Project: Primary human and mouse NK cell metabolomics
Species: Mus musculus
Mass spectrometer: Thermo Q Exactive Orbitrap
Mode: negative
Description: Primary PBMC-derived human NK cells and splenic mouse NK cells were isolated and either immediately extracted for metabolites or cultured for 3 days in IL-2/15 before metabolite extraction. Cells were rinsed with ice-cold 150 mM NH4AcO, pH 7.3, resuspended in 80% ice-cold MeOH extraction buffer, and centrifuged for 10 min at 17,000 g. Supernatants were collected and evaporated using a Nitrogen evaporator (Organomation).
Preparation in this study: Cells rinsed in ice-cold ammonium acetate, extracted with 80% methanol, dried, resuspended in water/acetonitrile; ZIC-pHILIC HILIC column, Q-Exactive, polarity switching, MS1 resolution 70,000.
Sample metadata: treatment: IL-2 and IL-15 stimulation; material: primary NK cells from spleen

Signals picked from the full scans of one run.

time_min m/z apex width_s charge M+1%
14.54 329.160 9.8e3 127 - -
14.54 207.050 9.0e3 28 - -
14.54 605.523 8.5e3 19 - -
14.54 233.067 6.7e3 26 - -
14.54 116.042 5.9e3 17 - -
14.58 99.032 1.4e4 195 - -
14.58 99.044 1.1e4 24 - -
14.58 529.015 9.6e3 21 - -
14.58 224.092 7.7e3 31 - -
14.58 101.087 7.0e3 69 - -
14.63 184.984 8.7e3 40 - -
14.63 234.932 8.4e3 34 - -
14.63 167.071 8.0e3 14 - -
14.63 253.144 7.6e3 24 - -
14.63 163.039 7.2e3 72 - -
14.67 143.034 4.0e4 43 - -
14.67 258.921 7.6e3 9 - -
14.67 227.019 7.6e3 43 - -
14.67 363.166 7.5e3 29 - -
14.67 222.915 6.9e3 22 - -
14.71 211.097 8.3e3 33 - -
14.71 144.074 7.0e3 33 - -
14.75 234.158 1.3e4 67 - -
14.75 156.939 7.6e3 86 - -
14.75 110.939 7.5e3 70 - -
14.75 158.090 6.0e3 19 - -
14.78 101.063 1.5e4 22 - -
14.78 303.145 1.4e4 55 - -
14.78 392.863 1.3e4 99 - -
14.78 331.140 6.7e3 26 - -
14.82 212.937 6.2e3 12 - -
14.82 189.957 5.9e3 14 - -
14.86 184.952 1.7e4 90 - -
14.86 182.977 1.2e4 106 - -
14.86 130.094 9.1e3 21 - -
14.86 76.990 8.9e3 135 - -
14.86 279.109 8.1e3 29 - -
14.90 183.004 1.3e4 384 - -
14.90 373.187 1.3e4 79 - -
14.90 183.066 1.1e4 48 - -
